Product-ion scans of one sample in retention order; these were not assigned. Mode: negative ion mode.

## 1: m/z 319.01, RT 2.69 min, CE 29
strong (>30%): 137.90 181.82 183.96
medium (5-30%): 182.99 256.98 275.03 301.04
weak (<5%): 122.89 139.98 247.21 275.99 302.12

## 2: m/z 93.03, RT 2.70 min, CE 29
strong (>30%): 92.77
weak (<5%): 62.04 72.92 89.87 90.86

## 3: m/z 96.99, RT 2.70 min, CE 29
strong (>30%): 96.66
weak (<5%): 52.71

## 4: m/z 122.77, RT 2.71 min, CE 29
strong (>30%): 122.83
medium (5-30%): 77.82
weak (<5%): 58.74 59.80 79.99 92.84 93.88 94.90 103.86 104.87

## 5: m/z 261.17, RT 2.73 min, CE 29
strong (>30%): 124.92 186.95
medium (5-30%): 168.97 188.01
weak (<5%): 125.95

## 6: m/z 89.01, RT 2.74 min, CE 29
strong (>30%): 88.85
medium (5-30%): 87.91

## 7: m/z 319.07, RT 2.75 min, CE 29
strong (>30%): 137.93 181.84 183.92
medium (5-30%): 182.93 257.11 275.07 300.99
weak (<5%): 122.95 140.00 247.02 258.06 276.24 302.11

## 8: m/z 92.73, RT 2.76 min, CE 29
strong (>30%): 92.83
weak (<5%): 61.89 72.95 73.92

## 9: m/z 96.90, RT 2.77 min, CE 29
strong (>30%): 96.72
weak (<5%): 52.73

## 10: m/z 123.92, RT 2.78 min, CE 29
strong (>30%): 61.77 79.67 123.92
medium (5-30%): 104.89
weak (<5%): 59.74 78.17 91.76 103.79 105.95

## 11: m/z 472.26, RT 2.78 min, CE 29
strong (>30%): 454.24
medium (5-30%): 326.23
weak (<5%): 228.20 455.27

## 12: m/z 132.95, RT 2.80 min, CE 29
strong (>30%): 132.86
weak (<5%): 88.85 114.90

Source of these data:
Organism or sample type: Nicotiana tabacum
Run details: material: leaf; strain: White Burley; method: LC-MS negative ion mode, Thermo LTQ
Data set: M-CMV infected Nicotiana tabacum
